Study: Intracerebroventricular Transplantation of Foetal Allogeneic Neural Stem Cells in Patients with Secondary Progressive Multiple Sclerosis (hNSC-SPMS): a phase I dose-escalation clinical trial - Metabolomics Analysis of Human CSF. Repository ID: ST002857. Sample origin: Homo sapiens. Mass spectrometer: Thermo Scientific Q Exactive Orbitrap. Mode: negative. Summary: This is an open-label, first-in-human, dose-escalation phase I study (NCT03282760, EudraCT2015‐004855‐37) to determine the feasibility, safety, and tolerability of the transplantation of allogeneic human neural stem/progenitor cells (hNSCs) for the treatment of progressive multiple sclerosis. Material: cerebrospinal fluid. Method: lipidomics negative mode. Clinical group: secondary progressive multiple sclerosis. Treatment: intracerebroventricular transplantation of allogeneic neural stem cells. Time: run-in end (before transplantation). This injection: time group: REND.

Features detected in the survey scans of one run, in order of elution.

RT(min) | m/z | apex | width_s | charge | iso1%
4.35 | 1013.8799 | 1.2e4 | 23 | - | -
4.35 | 161.9128 | 1.2e4 | 30 | - | -
4.35 | 391.3063 | 1.1e4 | 29 | - | -
4.35 | 551.0329 | 1.0e4 | 7 | - | -
4.35 | 201.1129 | 8.4e3 | 13 | - | -
4.36 | 512.2375 | 1.9e4 | 42 | - | -
4.36 | 219.8454 | 1.7e4 | 29 | - | -
4.36 | 535.4060 | 1.6e4 | 43 | - | -
4.36 | 232.9752 | 1.3e4 | 29 | - | -
4.36 | 680.5509 | 1.3e4 | 15 | - | -
4.36 | 704.5989 | 1.2e4 | 22 | - | -
4.36 | 185.9273 | 7.7e3 | 4 | - | -
4.36 | 449.0621 | 7.7e3 | 3 | - | -
4.36 | 183.1384 | 8.8e3 | 21 | - | -
4.36 | 156.9110 | 7.0e3 | 5 | - | -
4.37 | 239.0768 | 5.0e4 | 71 | - | -
4.37 | 761.3910 | 1.8e4 | 31 | - | -
4.37 | 281.1250 | 1.8e4 | 55 | - | -
4.37 | 302.1482 | 1.6e4 | 39 | - | -
4.37 | 236.9852 | 1.4e4 | 35 | - | -
4.37 | 656.1604 | 1.4e4 | 19 | - | -
4.37 | 473.2184 | 1.0e4 | 5 | - | -
4.37 | 491.0904 | 9.8e3 | 3 | - | -
4.38 | 463.2345 | 5.2e4 | 63 | - | -
4.38 | 443.2427 | 2.6e4 | 62 | - | -
4.38 | 365.2660 | 1.8e4 | 34 | - | -
4.38 | 239.1588 | 1.4e4 | 30 | - | -
4.38 | 1027.8962 | 1.3e4 | 36 | 1 | 95
4.38 | 365.2190 | 1.3e4 | 29 | - | -
4.38 | 243.1967 | 1.1e4 | 32 | - | -
4.38 | 243.1796 | 1.1e4 | 10 | - | -
4.38 | 747.1374 | 1.0e4 | 52 | - | -
4.38 | 237.9928 | 8.4e3 | 6 | - | -
4.38 | 241.1560 | 7.4e3 | 7 | - | -
4.39 | 403.0007 | 1.2e4 | 29 | - | -
4.39 | 283.1920 | 9.8e3 | 18 | - | -
4.39 | 197.1179 | 8.1e3 | 2 | - | -
4.39 | 157.9074 | 4.1e4 | 44 | - | -
4.39 | 156.1021 | 8.9e3 | 4 | - | -
4.39 | 160.0971 | 8.8e3 | 5 | - | -
4.39 | 250.1563 | 8.0e3 | 3 | - | -
4.40 | 597.1000 | 9.7e3 | 3 | - | -
4.40 | 155.0705 | 8.9e3 | 4 | - | -
4.40 | 717.6143 | 8.6e3 | 8 | - | -
4.41 | 526.2534 | 5.8e4 | 58 | - | -
4.41 | 235.9738 | 2.5e4 | 30 | - | -
4.41 | 309.1747 | 1.4e4 | 63 | - | -
4.41 | 213.1242 | 8.9e3 | 14 | - | -
4.41 | 156.0172 | 8.5e3 | 15 | - | -
4.41 | 195.8105 | 1.2e4 | 23 | - | -
4.41 | 306.2009 | 1.1e4 | 23 | - | -
4.41 | 548.4249 | 1.0e4 | 17 | - | -
4.41 | 423.1932 | 1.0e4 | 19 | - | -
4.41 | 367.3586 | 9.4e3 | 7 | - | -
4.41 | 669.1213 | 8.8e3 | 4 | - | -
4.41 | 252.0453 | 8.8e3 | 4 | - | -
4.41 | 128.0341 | 6.8e3 | 3 | - | -
4.42 | 277.1846 | 1.1e5 | 65 | - | -
4.42 | 375.1818 | 7.0e4 | 67 | - | -
4.42 | 224.0320 | 6.9e4 | 2 | - | -
4.42 | 265.1483 | 5.8e4 | 66 | - | -
4.42 | 524.1126 | 2.1e4 | 27 | - | -
4.42 | 567.2971 | 1.5e4 | 45 | - | -
4.42 | 292.2038 | 1.3e4 | 58 | - | -
4.42 | 1097.9559 | 1.1e4 | 35 | - | -
4.42 | 200.9042 | 9.9e3 | 27 | - | -
4.42 | 677.2895 | 8.5e3 | 4 | - | -
4.43 | 478.2533 | 5.9e4 | 60 | - | -
4.43 | 417.1926 | 4.2e4 | 33 | - | -
4.43 | 225.9265 | 3.4e4 | 55 | - | -
4.43 | 126.9039 | 3.4e4 | 79 | - | -
4.43 | 437.2092 | 3.4e4 | 38 | - | -
4.43 | 171.8879 | 1.7e4 | 41 | - | -
4.43 | 572.1128 | 1.6e4 | 33 | - | -
4.43 | 501.0876 | 1.6e4 | 37 | - | -
4.43 | 181.9522 | 1.5e4 | 31 | - | -
4.43 | 154.9329 | 1.3e4 | 30 | - | -
4.43 | 282.2523 | 1.2e4 | 84 | - | -
4.43 | 695.3008 | 1.0e4 | 2 | - | -
4.43 | 243.0535 | 8.3e3 | 8 | - | -
4.43 | 659.3236 | 8.1e3 | 4 | - | -
4.43 | 194.0818 | 7.0e3 | 4 | - | -
4.44 | 453.2056 | 3.4e4 | 32 | - | -
4.44 | 464.2379 | 1.7e4 | 41 | - | -
4.44 | 223.3767 | 1.7e4 | 12 | - | -
4.44 | 212.0927 | 9.9e3 | 23 | - | -
4.44 | 702.5430 | 7.1e3 | 3 | - | -
4.44 | 184.9267 | 6.7e4 | 63 | - | -
4.44 | 511.2343 | 5.4e4 | 65 | - | -
4.44 | 209.0852 | 1.3e4 | 63 | - | -
4.44 | 297.2802 | 1.0e4 | 12 | - | -
4.44 | 339.3272 | 9.9e3 | 22 | - | -
4.44 | 171.0768 | 9.3e3 | 24 | - | -
4.44 | 279.1640 | 9.2e3 | 2 | - | -
4.44 | 250.1451 | 8.8e3 | 6 | - | -
4.44 | 211.1702 | 7.5e3 | 4 | - | -
4.45 | 291.2005 | 7.1e4 | 63 | - | -
4.45 | 299.2593 | 2.0e4 | 31 | - | -
4.45 | 1098.9586 | 1.1e4 | 16 | - | -
4.45 | 353.2007 | 1.1e4 | 15 | - | -
4.45 | 525.1128 | 9.7e3 | 4 | - | -
4.45 | 178.9423 | 9.4e3 | 5 | - | -
4.45 | 438.8289 | 7.1e3 | 11 | - | -
4.46 | 501.2057 | 3.9e4 | 30 | - | -
4.46 | 447.1347 | 2.6e4 | 57 | - | -
4.46 | 343.1920 | 1.7e4 | 67 | - | -
4.46 | 478.2943 | 1.1e4 | 4 | - | -
4.46 | 244.1556 | 9.6e3 | 6 | - | -
4.46 | 227.1401 | 7.8e3 | 7 | - | -
4.47 | 166.9930 | 3.4e4 | 83 | - | -
4.47 | 196.8423 | 1.2e4 | 33 | - | -
4.47 | 469.0299 | 1.6e4 | 27 | - | -
4.47 | 455.2024 | 1.3e4 | 31 | - | -
4.47 | 290.9695 | 1.3e4 | 27 | - | -
4.47 | 439.1531 | 1.2e4 | 20 | - | -
4.47 | 221.8424 | 1.1e4 | 25 | - | -
4.47 | 431.0332 | 1.0e4 | 7 | - | -
4.47 | 227.1288 | 9.1e3 | 8 | - | -
4.47 | 330.2918 | 8.0e3 | 3 | - | -
4.48 | 305.0235 | 4.2e4 | 35 | - | -
4.48 | 387.0268 | 3.1e4 | 27 | - | -
4.48 | 183.0366 | 1.3e4 | 25 | - | -
4.48 | 277.0672 | 1.2e4 | 12 | - | -
4.48 | 186.9241 | 1.1e4 | 8 | - | -
4.48 | 243.8995 | 9.8e3 | 14 | - | -
4.48 | 207.1387 | 8.4e3 | 14 | - | -
4.49 | 198.9072 | 3.0e4 | 51 | - | -
4.49 | 205.0901 | 1.7e4 | 58 | - | -
4.49 | 265.9474 | 1.5e4 | 28 | - | -
4.49 | 463.1980 | 1.3e4 | 33 | - | -
4.49 | 300.0444 | 1.2e4 | 18 | - | -
4.49 | 197.1179 | 1.2e4 | 15 | - | -
4.49 | 574.1102 | 9.6e3 | 14 | - | -
4.49 | 859.7074 | 8.9e3 | 12 | - | -
4.49 | 615.2970 | 8.9e3 | 9 | - | -
4.49 | 311.1692 | 1.1e5 | 69 | - | -
4.49 | 139.0060 | 4.5e4 | 63 | - | -
4.49 | 266.1516 | 1.4e4 | 82 | - | -
4.49 | 418.1961 | 1.2e4 | 21 | - | -
4.49 | 187.1334 | 1.2e4 | 13 | - | -
4.50 | 288.0311 | 6.1e4 | 63 | - | -
4.50 | 273.9790 | 3.6e4 | 45 | - | -
4.50 | 503.2022 | 1.3e4 | 27 | - | -
4.50 | 159.9046 | 1.1e4 | 48 | - | -
4.50 | 215.0512 | 9.6e3 | 12 | - | -
4.50 | 237.1245 | 9.4e3 | 4 | - | -
4.51 | 243.1604 | 1.0e4 | 24 | - | -
4.51 | 449.2948 | 8.4e3 | 3 | - | -
4.52 | 339.2004 | 5.6e4 | 67 | - | -
4.52 | 497.1677 | 1.2e4 | 28 | - | -
4.52 | 397.2450 | 1.1e4 | 27 | - | -
4.52 | 283.0291 | 9.1e3 | 9 | - | -
4.52 | 153.0217 | 8.3e3 | 3 | - | -
4.52 | 128.0341 | 7.5e3 | 4 | - | -
4.52 | 278.1882 | 2.0e4 | 60 | - | -
4.52 | 573.1096 | 1.9e4 | 32 | - | -
4.52 | 719.3445 | 1.6e4 | 31 | - | -
4.52 | 502.2089 | 1.4e4 | 28 | - | -
4.52 | 454.1725 | 1.3e4 | 26 | - | -
4.52 | 223.1087 | 8.1e3 | 3 | - | -
4.52 | 166.0978 | 7.6e3 | 3 | - | -
4.53 | 305.2161 | 2.5e4 | 60 | - | -
4.53 | 438.1773 | 1.4e4 | 28 | - | -
4.53 | 475.3846 | 8.0e3 | 4 | - | -
4.54 | 527.2565 | 1.4e4 | 44 | - | -
4.54 | 468.2894 | 9.2e3 | 13 | - | -
4.54 | 205.9617 | 8.4e3 | 10 | - | -
4.54 | 269.0135 | 8.3e3 | 4 | - | -
4.54 | 224.0321 | 7.5e4 | 6 | - | -
4.54 | 695.3002 | 1.1e4 | 12 | - | -
4.54 | 286.0004 | 1.0e4 | 9 | - | -
4.54 | 146.0813 | 9.2e3 | 4 | - | -
4.54 | 525.1126 | 7.3e3 | 3 | - | -
4.56 | 422.1911 | 5.7e4 | 71 | - | -
4.56 | 186.9241 | 9.7e3 | 3 | - | -
4.56 | 643.5767 | 7.5e3 | 8 | - | -
4.57 | 263.9502 | 3.8e4 | 29 | - | -
4.57 | 197.8075 | 1.4e4 | 34 | - | -
4.57 | 221.0670 | 1.0e4 | 16 | - | -
4.57 | 312.1726 | 2.2e4 | 61 | - | -
4.57 | 257.8194 | 1.5e4 | 27 | - | -
4.57 | 702.3375 | 9.9e3 | 9 | - | -
4.57 | 743.3810 | 8.4e3 | 4 | - | -
4.57 | 298.2474 | 6.9e3 | 3 | - | -
4.58 | 325.1847 | 9.9e4 | 67 | - | -
4.58 | 413.1553 | 6.4e4 | 44 | 1 | 31
4.58 | 297.1533 | 4.6e4 | 60 | - | -
4.58 | 477.2139 | 3.5e4 | 54 | - | -
4.58 | 376.1858 | 1.9e4 | 33 | - | -
4.58 | 181.0534 | 1.7e4 | 60 | - | -
4.58 | 567.0067 | 1.6e4 | 23 | - | -
4.58 | 173.8850 | 1.1e4 | 35 | - | -
4.58 | 145.0860 | 1.1e4 | 20 | - | -
4.58 | 159.9781 | 8.9e3 | 10 | - | -
4.58 | 284.1621 | 8.8e3 | 13 | - | -
4.59 | 367.3586 | 8.9e3 | 5 | - | -
4.59 | 285.2076 | 8.0e3 | 15 | - | -
4.59 | 250.0480 | 1.2e4 | 31 | - | -
4.59 | 473.2187 | 1.0e4 | 9 | - | -
4.59 | 126.0549 | 8.4e3 | 3 | - | -
4.59 | 198.8394 | 8.3e3 | 6 | - | -
4.59 | 131.0702 | 7.9e3 | 7 | - | -
4.60 | 242.1762 | 6.7e4 | 80 | 1 | 15
4.60 | 357.1418 | 1.4e4 | 48 | - | -
4.60 | 285.1137 | 8.9e3 | 10 | - | -
4.60 | 320.9975 | 8.7e3 | 11 | - | -
4.61 | 285.2711 | 1.4e4 | 89 | - | -
4.61 | 295.2284 | 1.1e4 | 22 | - | -
4.61 | 391.1923 | 8.3e3 | 5 | - | -
4.62 | 701.3341 | 2.1e4 | 35 | - | -
4.62 | 431.0333 | 9.3e3 | 3 | - | -
4.62 | 453.1695 | 4.2e4 | 45 | - | -
4.62 | 153.0217 | 7.8e3 | 6 | - | -
4.62 | 449.2949 | 7.1e3 | 4 | - | -
4.63 | 489.2496 | 2.3e4 | 34 | - | -
4.63 | 646.1324 | 1.1e4 | 7 | - | -
4.63 | 267.2334 | 8.1e3 | 18 | - | -
4.63 | 330.2919 | 7.3e3 | 4 | - | -
4.64 | 279.2334 | 1.0e4 | 26 | - | -
4.64 | 186.9241 | 7.3e3 | 3 | - | -
4.64 | 704.5986 | 7.7e3 | 3 | - | -
4.64 | 142.0864 | 6.9e3 | 4 | - | -
4.65 | 548.4253 | 9.2e3 | 2 | - | -
4.65 | 250.1451 | 9.1e3 | 16 | - | -
4.65 | 719.1502 | 9.0e3 | 12 | - | -
4.65 | 582.1048 | 8.0e3 | 2 | - | -
4.65 | 225.1496 | 7.9e3 | 3 | - | -
4.65 | 126.0549 | 7.8e3 | 4 | - | -
4.66 | 152.0820 | 7.6e3 | 5 | - | -
4.66 | 298.1567 | 7.1e3 | 2 | - | -
4.67 | 359.1505 | 1.3e4 | 39 | - | -
4.67 | 216.9340 | 7.6e3 | 5 | - | -
4.67 | 574.1108 | 7.0e3 | 3 | - | -
4.68 | 195.9327 | 1.2e4 | 28 | - | -
4.68 | 215.0926 | 9.9e3 | 22 | - | -
4.68 | 551.0331 | 9.7e3 | 16 | - | -
4.68 | 243.0536 | 8.4e3 | 16 | - | -
4.68 | 207.1388 | 7.9e3 | 4 | - | -
4.69 | 179.9549 | 2.7e4 | 30 | - | -
4.69 | 165.9391 | 8.5e3 | 2 | - | -
4.69 | 437.2682 | 7.9e3 | 3 | - | -
4.70 | 162.9646 | 2.8e4 | 29 | - | -
4.70 | 192.9582 | 2.5e4 | 29 | - | -
4.70 | 219.9774 | 2.3e4 | 4 | - | -
4.70 | 157.0349 | 2.1e4 | 5 | - | -
4.70 | 152.9357 | 1.8e4 | 26 | - | -
4.70 | 205.9615 | 1.2e4 | 4 | - | -
4.70 | 243.8996 | 1.2e4 | 8 | - | -
4.70 | 178.9424 | 9.9e3 | 6 | - | -
4.70 | 222.9523 | 9.3e3 | 3 | - | -
4.70 | 194.9553 | 8.6e3 | 4 | - | -
4.71 | 176.9804 | 5.5e4 | 29 | - | -
4.71 | 203.9997 | 4.5e4 | 7 | - | -
4.71 | 343.0377 | 4.4e4 | 3 | 1 | 38
4.71 | 329.0221 | 3.6e4 | 3 | - | -
4.71 | 159.0142 | 3.4e4 | 5 | - | -
4.71 | 189.9838 | 3.3e4 | 24 | - | -
4.71 | 178.9776 | 2.9e4 | 29 | - | -
4.71 | 359.0154 | 2.8e4 | 3 | - | -
4.71 | 188.9713 | 2.7e4 | 3 | - | -
4.71 | 315.0066 | 2.4e4 | 3 | - | -
4.71 | 344.9996 | 2.2e4 | 3 | - | -
4.71 | 223.3767 | 1.9e4 | 8 | - | -
4.71 | 330.9840 | 1.5e4 | 2 | - | -
4.71 | 174.9914 | 1.5e4 | 4 | - | -
4.71 | 220.9958 | 1.3e4 | 3 | - | -
4.71 | 224.9739 | 1.3e4 | 2 | - | -
4.71 | 364.9886 | 1.2e4 | 3 | - | -
4.71 | 177.0168 | 1.1e4 | 3 | - | -
4.71 | 223.9768 | 1.1e4 | 2 | - | -
4.71 | 306.2010 | 8.0e3 | 5 | - | -
4.71 | 222.9769 | 6.7e4 | 3 | - | -
4.71 | 237.0290 | 2.2e4 | 3 | - | -
4.71 | 341.1096 | 1.7e4 | 4 | - | -
4.71 | 254.9489 | 1.7e4 | 3 | - | -
4.71 | 379.0046 | 1.2e4 | 2 | - | -
4.71 | 211.8826 | 1.0e4 | 4 | - | -
4.71 | 434.2186 | 1.0e4 | 13 | - | -
4.71 | 207.0876 | 8.2e3 | 5 | - | -
4.72 | 243.9533 | 3.3e4 | 6 | - | -
4.72 | 238.9898 | 2.7e4 | 3 | - | -
4.72 | 254.9978 | 2.5e4 | 3 | - | -
4.72 | 237.9925 | 2.3e4 | 3 | - | -
4.72 | 194.9814 | 2.2e4 | 4 | - | -
4.72 | 236.9714 | 2.2e4 | 6 | - | -
4.72 | 289.0072 | 1.6e4 | 2 | - | -
4.72 | 284.9911 | 1.2e4 | 3 | - | -
4.72 | 303.0230 | 1.1e4 | 2 | - | -
4.72 | 171.0143 | 1.0e4 | 4 | - | -
4.72 | 174.9541 | 9.0e3 | 5 | - | -
4.72 | 232.1555 | 8.5e3 | 4 | - | -
4.73 | 283.0292 | 7.0e4 | 3 | - | -
4.73 | 234.9759 | 5.9e4 | 13 | - | -
4.73 | 269.0135 | 5.6e4 | 3 | - | -
4.73 | 238.8919 | 4.3e4 | 3 | - | -
4.73 | 172.9573 | 2.7e4 | 3 | - | -
4.73 | 178.9501 | 2.1e4 | 2 | - | -
4.73 | 311.0019 | 2.0e4 | 2 | - | -
4.73 | 215.0048 | 1.9e4 | 4 | - | -
4.73 | 318.9954 | 1.8e4 | 2 | - | -
4.73 | 209.0043 | 1.8e4 | 2 | - | -
4.73 | 137.0266 | 1.7e4 | 39 | - | -
4.73 | 260.9542 | 1.7e4 | 2 | - | -
4.73 | 196.9940 | 1.5e4 | 4 | - | -
4.73 | 299.0070 | 1.5e4 | 2 | - | -
4.73 | 351.0169 | 1.5e4 | 2 | - | -
4.73 | 365.0324 | 1.4e4 | 2 | - | -
4.73 | 161.0097 | 1.4e4 | 2 | - | -
4.73 | 276.9922 | 1.4e4 | 2 | - | -
4.73 | 168.0020 | 1.4e4 | 3 | - | -
4.73 | 393.0050 | 1.3e4 | 2 | - | -
4.73 | 257.0521 | 1.2e4 | 3 | - | -
4.73 | 171.0268 | 1.1e4 | 3 | - | -
4.73 | 174.0014 | 1.1e4 | 4 | - | -
4.73 | 304.9794 | 1.1e4 | 3 | - | -
4.73 | 285.0269 | 1.0e4 | 2 | - | -
4.73 | 243.0140 | 9.6e3 | 3 | - | -
4.73 | 400.9994 | 9.3e3 | 2 | - | -
4.73 | 160.9731 | 9.3e3 | 9 | - | -
4.73 | 228.9982 | 8.3e3 | 2 | - | -
4.73 | 525.1130 | 6.8e3 | 3 | - | -
4.73 | 127.0002 | 3.5e4 | 2 | - | -
4.73 | 141.0523 | 2.9e4 | 15 | - | -
4.73 | 260.8740 | 2.5e4 | 2 | - | -
4.73 | 291.0080 | 2.4e4 | 4 | - | -
4.73 | 154.9466 | 2.3e4 | 3 | - | -
4.73 | 373.0111 | 1.5e4 | 4 | - | -
4.73 | 325.0172 | 1.5e4 | 3 | - | -
4.73 | 392.0745 | 9.1e3 | 10 | - | -
4.73 | 181.9371 | 7.7e3 | 2 | - | -
4.73 | 358.9955 | 7.6e3 | 2 | - | -
4.74 | 156.9802 | 1.3e4 | 39 | - | -
4.74 | 318.8587 | 8.2e3 | 3 | - | -
4.74 | 201.1493 | 5.6e3 | 3 | - | -
4.75 | 448.0833 | 9.2e3 | 29 | - | -
4.75 | 191.1073 | 8.0e3 | 3 | - | -
4.76 | 286.1666 | 2.7e4 | 8 | - | -
4.76 | 282.9487 | 1.5e4 | 5 | - | -
4.76 | 265.1562 | 1.3e4 | 5 | - | -
4.76 | 431.0333 | 1.2e4 | 17 | - | -
4.76 | 281.1513 | 1.2e4 | 6 | - | -
4.76 | 259.1222 | 1.1e4 | 4 | - | -
4.76 | 267.1355 | 1.1e4 | 6 | - | -
4.76 | 267.1720 | 1.0e4 | 6 | - | -
4.76 | 226.1083 | 9.8e3 | 7 | - | -
4.76 | 240.1608 | 9.1e3 | 4 | - | -
4.76 | 198.1245 | 8.8e3 | 6 | - | -
4.76 | 341.2088 | 8.3e3 | 3 | - | -
4.76 | 233.1296 | 8.1e3 | 3 | - | -
4.76 | 208.0976 | 8.0e3 | 9 | - | -
4.76 | 132.0444 | 7.5e3 | 7 | - | -
4.76 | 308.1622 | 6.5e3 | 3 | - | -
4.76 | 229.1193 | 5.9e3 | 2 | - | -
4.77 | 202.0292 | 1.0e4 | 2 | - | -
4.77 | 245.1509 | 9.7e3 | 13 | - | -
4.77 | 231.1433 | 8.8e3 | 13 | - | -
4.77 | 133.0397 | 7.1e3 | 3 | - | -
4.77 | 140.0819 | 6.9e3 | 4 | - | -
4.77 | 274.8796 | 1.1e4 | 4 | - | -
4.77 | 669.1210 | 8.8e3 | 12 | - | -
4.77 | 255.1720 | 7.0e3 | 4 | - | -
4.78 | 276.8748 | 3.8e4 | 7 | - | -
4.78 | 158.8921 | 1.6e4 | 2 | - | -
4.78 | 432.1245 | 1.2e4 | 39 | - | -
4.78 | 284.1704 | 1.1e4 | 14 | - | -
4.78 | 314.9692 | 1.1e4 | 11 | - | -
4.78 | 507.0854 | 8.9e3 | 12 | - | -
4.78 | 238.1450 | 8.2e3 | 8 | - | -
4.78 | 165.0186 | 7.9e3 | 10 | - | -
4.78 | 184.1338 | 7.6e3 | 4 | - | -
4.78 | 232.0616 | 7.0e3 | 3 | - | -
4.79 | 597.1002 | 1.4e4 | 22 | - | -
4.79 | 345.0161 | 1.1e4 | 12 | - | -
4.79 | 492.9913 | 1.1e4 | 5 | - | -
4.79 | 270.9793 | 6.8e3 | 3 | - | -
4.79 | 655.1237 | 6.3e3 | 2 | - | -
4.79 | 328.9848 | 2.4e4 | 11 | - | -
4.79 | 175.0969 | 2.0e4 | 2 | - | -
4.79 | 198.8968 | 1.9e4 | 11 | - | -
4.79 | 147.0653 | 1.6e4 | 3 | - | -
4.79 | 133.0495 | 1.5e4 | 7 | - | -
4.79 | 300.0443 | 1.2e4 | 15 | - | -
4.79 | 200.8925 | 1.1e4 | 9 | - | -
4.79 | 434.9489 | 1.1e4 | 6 | - | -
4.79 | 207.0875 | 9.7e3 | 6 | - | -
4.79 | 352.9823 | 9.6e3 | 7 | - | -
4.79 | 227.0290 | 9.0e3 | 6 | - | -
4.79 | 282.9955 | 8.9e3 | 5 | - | -
4.79 | 210.0665 | 8.4e3 | 10 | - | -
4.79 | 396.9721 | 8.3e3 | 7 | - | -
4.80 | 596.1007 | 2.0e4 | 9 | - | -
4.80 | 410.9876 | 1.9e4 | 5 | - | -
4.80 | 582.1051 | 1.3e4 | 13 | - | -
4.80 | 491.0907 | 1.0e4 | 3 | - | -
4.80 | 449.0620 | 9.7e3 | 11 | - | -
4.80 | 222.6782 | 9.4e3 | 4 | - | -
4.80 | 272.1508 | 9.2e3 | 9 | - | -
4.80 | 505.0519 | 9.0e3 | 17 | - | -
4.80 | 175.1333 | 8.8e3 | 6 | - | -
4.80 | 450.9806 | 8.6e3 | 5 | - | -
